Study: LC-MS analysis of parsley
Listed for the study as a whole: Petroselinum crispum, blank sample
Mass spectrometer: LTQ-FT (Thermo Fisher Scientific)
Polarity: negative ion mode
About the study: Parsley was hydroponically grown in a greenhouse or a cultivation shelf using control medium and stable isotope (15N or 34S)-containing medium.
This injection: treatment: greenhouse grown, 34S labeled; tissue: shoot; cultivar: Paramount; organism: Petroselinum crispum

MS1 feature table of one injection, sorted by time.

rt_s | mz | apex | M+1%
3525 | 587.1413 | 2.6e4 | 27
3533 | 857.2520 | 6.4e4 | 40
3533 | 903.3086 | 3.1e4 | 45
3533 | 963.3302 | 2.6e4 | 53
3533 | 1009.3352 | 2.0e4 | 53
3544 | 949.3135 | 2.2e4 | 48
3544 | 735.2144 | 2.0e4 | 38
3546 | 669.3857 | 3.6e4 | 33
3546 | 673.3078 | 3.1e4 | 32
3546 | 676.2711 | 1.8e4 | -
3551 | 1231.3518 | 2.9e4 | 71
3559 | 979.3243 | 1.0e5 | 54
3559 | 779.1826 | 4.2e4 | 42
3559 | 735.1927 | 2.0e4 | 42
3567 | 1087.3092 | 2.6e4 | 56
3572 | 857.2519 | 2.9e4 | 40
3572 | 755.3858 | 2.0e4 | 37
3572 | 333.1922 | 1.8e4 | 17
3578 | 763.2090 | 2.6e4 | 35
3583 | 943.2672 | 3.2e4 | 53
3586 | 1173.3088 | 7.7e4 | 59
3586 | 1017.4405 | 1.8e4 | 51
3589 | 799.2463 | 2.2e4 | 37
3591 | 937.3147 | 2.9e4 | 49
3601 | 667.1671 | 1.8e4 | 30
3607 | 925.4813 | 3.7e4 | 52
3609 | 737.3600 | 6.7e4 | 32
3609 | 691.3547 | 2.0e4 | 31
3612 | 765.2249 | 2.0e4 | 37
3615 | 857.2519 | 2.5e4 | 40
3640 | 643.2771 | 8.6e4 | 33
3653 | 586.1513 | 1.8e4 | -
3656 | 933.3188 | 2.6e4 | 56
3673 | 651.1355 | 4.7e4 | 27
3693 | 933.3394 | 6.3e4 | 46
3707 | 793.4372 | 7.6e4 | 41
3716 | 809.3810 | 3.4e4 | 35
3733 | 933.3393 | 2.0e4 | 45
3739 | 557.2604 | 4.7e4 | 29
3759 | 1112.5118 | 5.4e4 | 54
3759 | 1110.5164 | 2.3e4 | 55
3806 | 1032.4941 | 5.5e4 | 50
3812 | 269.0458 | 4.6e4 | 15
3835 | 761.2080 | 3.2e4 | 40
3841 | 795.2498 | 3.0e4 | 43
3861 | 1002.4842 | 6.6e4 | 41
3864 | 703.1661 | 8.3e4 | 34
3869 | 1116.5331 | 2.2e4 | 51
3878 | 1299.2910 | 9.5e4 | 72
3880 | 617.1668 | 1.8e4 | 40
3895 | 761.2081 | 2.5e4 | 41
3898 | 363.1814 | 2.9e4 | 20
3919 | 885.4216 | 2.2e4 | 48
3922 | 703.1658 | 6.6e4 | 33
3956 | 1027.4958 | 2.6e4 | 50
3968 | 927.4327 | 3.3e4 | 40
3993 | 1016.4802 | 4.3e4 | 53
3993 | 859.2813 | 4.2e4 | 48
3996 | 1014.4849 | 2.1e4 | 51
4008 | 693.3332 | 2.9e4 | 32
4023 | 703.1665 | 2.5e4 | 39
4032 | 928.4643 | 3.0e4 | 45
4035 | 803.4063 | 7.0e4 | 35
4035 | 955.4267 | 3.9e4 | 44
4041 | 849.4121 | 3.0e4 | 37
4055 | 1299.2914 | 8.5e4 | 69
4061 | 883.4169 | 4.8e4 | 38
4067 | 988.4848 | 4.5e4 | 47
4069 | 986.4898 | 2.0e4 | 56
4072 | 841.4311 | 2.0e4 | 44
4107 | 1062.5219 | 2.2e4 | 55
4122 | 1299.2898 | 3.6e4 | -
4156 | 695.3488 | 6.3e4 | 28
4168 | 954.4793 | 4.4e4 | 52
4168 | 952.4840 | 2.2e4 | 52
4168 | 1062.5221 | 2.1e4 | 57
4205 | 613.3228 | 6.6e4 | 29
4227 | 550.2396 | 4.6e4 | 32
4227 | 548.2439 | 2.2e4 | 30
4230 | 1453.4051 | 2.3e4 | 253
4239 | 952.4840 | 1.8e4 | 50
4243 | 954.4793 | 3.5e4 | 50
4249 | 648.3125 | 3.7e4 | 31
4286 | 581.2410 | 1.9e4 | 27
4298 | 1299.2921 | 6.8e4 | -
4298 | 923.3136 | 6.2e4 | 49
4298 | 974.2162 | 2.6e4 | -
4327 | 397.1357 | 3.4e4 | 13
4327 | 711.3373 | 3.0e4 | 37
4327 | 1397.7378 | 2.3e4 | 82
4327 | 738.3566 | 1.8e4 | 28
4380 | 649.1405 | 8.8e4 | 28
4380 | 605.1511 | 7.9e4 | 27
4395 | 249.1864 | 2.3e4 | 21
4398 | 521.2528 | 2.1e4 | 25
4400 | 1017.5641 | 5.2e4 | 50
4400 | 507.2969 | 2.5e4 | 29
4405 | 251.0686 | 2.2e4 | -
4410 | 675.3595 | 7.1e4 | 32
4413 | 251.0740 | 2.0e4 | -
4420 | 503.1498 | 8.4e4 | 36
4422 | 1060.2166 | 2.1e4 | 70
4427 | 474.2624 | 3.7e4 | 24
4439 | 293.1759 | 6.2e4 | -
4442 | 649.1407 | 7.6e4 | 28
4442 | 605.1510 | 7.3e4 | 27
4444 | 236.1056 | 4.2e4 | 12
4449 | 220.1472 | 3.0e4 | 12
4454 | 587.3587 | 1.0e5 | 34
4454 | 236.1056 | 6.5e4 | 13
4454 | 221.1550 | 5.0e4 | 16
4460 | 220.1471 | 3.0e4 | 12
4470 | 531.2812 | 5.0e4 | 24
4473 | 251.0716 | 4.2e4 | -
4479 | 1299.2911 | 5.3e4 | 68
4479 | 974.2153 | 2.2e4 | 79
4510 | 251.0717 | 3.0e4 | -
4526 | 562.3148 | 1.1e5 | 25
4529 | 966.4439 | 2.0e4 | 46
4552 | 1299.2925 | 1.9e4 | -
4563 | 687.3597 | 2.8e4 | -
4572 | 833.4439 | 4.0e4 | 38
4572 | 447.2393 | 2.8e4 | 18
4584 | 677.3750 | 1.0e5 | 31
4593 | 605.1515 | 5.8e4 | -
4593 | 649.1413 | 5.1e4 | 26
4601 | 502.2943 | 3.1e4 | 24
4610 | 713.2595 | 7.7e4 | 36
4643 | 505.2808 | 7.6e4 | 26
4658 | 1467.4087 | 5.8e4 | 280
4658 | 1482.7425 | 2.7e4 | 279
4664 | 279.1606 | 1.7e4 | 15
4675 | 723.3800 | 7.0e4 | 29
4675 | 677.3755 | 2.3e4 | 32
4681 | 487.2916 | 2.1e4 | 25
4683 | 749.0659 | 2.5e4 | -
4691 | 485.2828 | 7.6e4 | 27
4691 | 483.2731 | 2.4e4 | -
4702 | 279.2332 | 5.2e4 | 15
4705 | 953.5632 | 2.4e4 | 50
4746 | 433.2600 | 1.9e4 | 23
4768 | 397.1357 | 2.3e4 | 15
4776 | 1130.6619 | 6.4e4 | 50
4782 | 953.5639 | 7.0e4 | 49
4782 | 279.2334 | 3.5e4 | 16
4806 | 853.4224 | 4.4e4 | 43
4830 | 605.1516 | 5.7e4 | 25
4830 | 649.1414 | 3.6e4 | 27
4836 | 504.3099 | 7.9e4 | 23
4836 | 1083.6641 | 3.1e4 | 58
4863 | 526.3158 | 2.4e4 | 23
4868 | 277.2177 | 3.6e4 | 17
4868 | 1073.6284 | 1.8e4 | 52
4883 | 653.3755 | 5.8e4 | 25
4939 | 513.3073 | 4.9e4 | 25
4944 | 709.2284 | 6.3e4 | 40
4964 | 693.3854 | 2.8e4 | 33
4967 | 655.3701 | 4.6e4 | 30
4979 | 605.1515 | 8.3e4 | 23
4979 | 649.1412 | 5.7e4 | 25
4989 | 863.4949 | 3.7e4 | 53
4997 | 371.2231 | 3.1e4 | 20
5004 | 255.2333 | 2.1e4 | -
5004 | 884.5288 | 2.0e4 | 49
5012 | 255.2333 | 3.2e4 | 18
5015 | 905.5626 | 1.0e5 | 41
5020 | 1102.4274 | 1.9e4 | 62
5072 | 825.5479 | 4.1e4 | -
5084 | 741.4058 | 1.1e5 | 36
5084 | 695.4007 | 9.6e4 | 37
5097 | 824.5439 | 8.6e4 | -
5103 | 540.3312 | 2.1e4 | 23
5106 | 605.1513 | 1.0e5 | 27
5106 | 649.1412 | 5.4e4 | 28
5119 | 841.4594 | 1.8e4 | 46
5135 | 841.4950 | 4.9e4 | 43
5154 | 478.2942 | 5.0e4 | 21
5163 | 773.4328 | 5.8e4 | 40
5163 | 695.4016 | 2.9e4 | 32
5163 | 795.4903 | 2.5e4 | -
5175 | 515.3231 | 2.9e4 | 23
5178 | 674.4044 | 3.0e4 | 31
5187 | 649.1411 | 7.8e4 | 27
5190 | 681.3855 | 5.6e4 | 32
5193 | 520.2686 | 3.4e4 | 22
5212 | 649.1412 | 7.5e4 | 25
5226 | 1035.6630 | 1.0e5 | 52
5252 | 483.2733 | 3.6e4 | 19
5255 | 561.3285 | 2.7e4 | 24
5276 | 566.3464 | 6.5e4 | 23
5276 | 580.3263 | 2.3e4 | 24
5295 | 739.3909 | 2.2e4 | 39
5314 | 605.1516 | 7.5e4 | 27
5314 | 649.1415 | 3.7e4 | 26
5336 | 649.1416 | 4.0e4 | -
5352 | 743.4871 | 2.0e4 | -
5362 | 685.3803 | 7.3e4 | 34
5377 | 459.2757 | 2.1e4 | 24
5381 | 785.4330 | 2.2e4 | 35
5393 | 566.3463 | 9.1e4 | 26
5409 | 605.1516 | 7.2e4 | 27
5409 | 649.1415 | 3.3e4 | 24
5424 | 674.4043 | 2.7e4 | 33
5427 | 459.2756 | 1.9e4 | 25
5427 | 537.3287 | 1.8e4 | 23
5469 | 753.4065 | 6.5e4 | 37
5472 | 650.4044 | 3.3e4 | 30
5523 | 685.3810 | 1.9e4 | 35
5554 | 711.3962 | 5.9e4 | 37
5560 | 927.4963 | 2.7e4 | 43
5576 | 679.4067 | 1.8e4 | 31
5604 | 447.2522 | 4.0e4 | 19
5649 | 757.4377 | 5.5e4 | 37
5717 | 447.2246 | 4.2e4 | 18
5717 | 1405.8325 | 2.7e4 | 84
5720 | 715.3837 | 7.4e4 | 38
5734 | 480.3104 | 2.3e4 | 19
5753 | 691.4063 | 5.9e4 | 36
5756 | 727.3830 | 2.1e4 | 32
5762 | 663.4271 | 3.7e4 | 36
5770 | 605.1516 | 5.5e4 | 28
5770 | 649.1415 | 1.9e4 | 26
5801 | 650.4046 | 1.9e4 | 28
5804 | 725.4123 | 2.0e4 | 37
5814 | 679.4065 | 4.5e4 | 36
5829 | 845.4852 | 2.0e4 | 49
5835 | 781.4381 | 1.7e4 | 37
5865 | 845.4846 | 7.1e4 | 50
5868 | 660.4250 | 2.4e4 | 30
5901 | 845.4848 | 6.0e4 | 51
5901 | 823.4853 | 2.8e4 | 46
5905 | 777.4799 | 1.9e4 | 40
5965 | 821.4698 | 3.8e4 | 39
5977 | 727.4274 | 5.3e4 | 36
6006 | 920.5250 | 8.1e4 | 24
6006 | 739.4280 | 3.7e4 | 35
6009 | 775.4645 | 2.8e4 | 40
6012 | 811.4411 | 4.1e4 | 43
6017 | 785.4698 | 2.7e4 | 41
6017 | 340.2413 | 2.5e4 | 21
6017 | 741.4715 | 2.3e4 | -
6017 | 701.4641 | 1.7e4 | 40
6019 | 745.5032 | 1.9e4 | 49
6019 | 709.4821 | 1.8e4 | 39
6022 | 997.5747 | 7.6e4 | 51
6025 | 649.1419 | 2.2e4 | 32
6035 | 847.5074 | 2.9e4 | 46
6038 | 743.4146 | 1.1e5 | 37
6038 | 893.5125 | 7.1e4 | 42
6040 | 1461.8938 | 2.1e4 | 91
6045 | 837.4056 | 1.8e4 | 46
6048 | 677.4069 | 4.5e4 | 47
6058 | 755.4149 | 3.3e4 | 42
6069 | 271.2283 | 2.1e4 | 18
6071 | 770.4618 | 2.2e4 | -
6074 | 995.5595 | 2.3e4 | 56
6074 | 685.4821 | 1.7e4 | 36
6076 | 905.5132 | 1.7e4 | 48
6079 | 937.6111 | 9.1e4 | 46
6092 | 821.4696 | 1.0e5 | 38
6097 | 761.4851 | 8.0e4 | 44
6097 | 797.4622 | 7.5e4 | 39
6107 | 407.2660 | 4.4e4 | -
6107 | 453.2717 | 3.2e4 | 19
6107 | 519.3371 | 2.1e4 | 24
6115 | 851.5175 | 3.9e4 | 42
6120 | 823.4857 | 4.4e4 | 41
6123 | 1115.6014 | 7.4e4 | 59
6128 | 725.4641 | 5.4e4 | 43
6139 | 795.4464 | 4.5e4 | 41
6149 | 742.5070 | 1.7e4 | -
6157 | 849.5017 | 1.0e5 | 50
6157 | 430.9742 | 2.2e4 | 10
6162 | 605.2415 | 2.5e4 | 33
6165 | 709.4539 | 7.3e4 | 36
6165 | 847.5013 | 7.0e4 | 52
6165 | 997.5752 | 2.2e4 | 54
6170 | 755.4593 | 8.2e4 | 39
6170 | 805.4755 | 1.9e4 | 41
6180 | 767.4594 | 4.9e4 | 39
6183 | 687.5789 | 4.8e4 | 34
6183 | 953.8593 | 3.9e4 | -
6191 | 849.5019 | 4.2e4 | 48
6196 | 901.5124 | 1.9e4 | 68
6201 | 989.8361 | 2.2e4 | 72
6209 | 1000.8667 | 8.2e4 | -
6212 | 954.8621 | 2.4e4 | -
6214 | 809.5068 | 5.9e4 | 38
6228 | 807.4916 | 3.7e4 | 48
6228 | 727.4795 | 2.5e4 | 42
6239 | 661.4116 | 6.8e4 | 41
6239 | 707.4176 | 4.2e4 | 32
6239 | 645.4172 | 4.1e4 | 39
6239 | 945.6264 | 2.7e4 | 137
6239 | 849.5024 | 1.8e4 | 43
6247 | 1001.8692 | 2.7e4 | -
6252 | 835.5228 | 1.0e5 | 45
6266 | 970.5383 | 5.3e4 | 50
6268 | 943.5197 | 8.4e4 | 45
6274 | 1021.5354 | 5.6e4 | 47
6274 | 1037.5099 | 4.0e4 | 59
6282 | 1000.8667 | 8.2e4 | -
6292 | 833.5070 | 6.3e4 | 46
6292 | 787.5014 | 3.4e4 | 49
6295 | 989.8355 | 2.1e4 | 69
6295 | 481.4271 | 2.1e4 | 35
6295 | 990.6464 | 2.1e4 | -
6307 | 649.1416 | 4.0e4 | 22
6307 | 1382.9683 | 3.4e4 | -
6307 | 749.0662 | 1.9e4 | -
6309 | 802.9848 | 9.7e4 | 33
6309 | 1365.9771 | 4.3e4 | 31
6309 | 617.0600 | 3.5e4 | 23
6309 | 1265.9840 | 3.2e4 | 32
6309 | 563.1412 | 2.8e4 | 30
6309 | 816.9643 | 2.2e4 | 28
6309 | 1282.9735 | 2.2e4 | -
6309 | 1465.9705 | 2.2e4 | 23
6309 | 269.0460 | 2.0e4 | 15
6311 | 336.8590 | 8.8e4 | 5
6311 | 482.7894 | 2.3e4 | -
6311 | 628.7193 | 1.9e4 | -
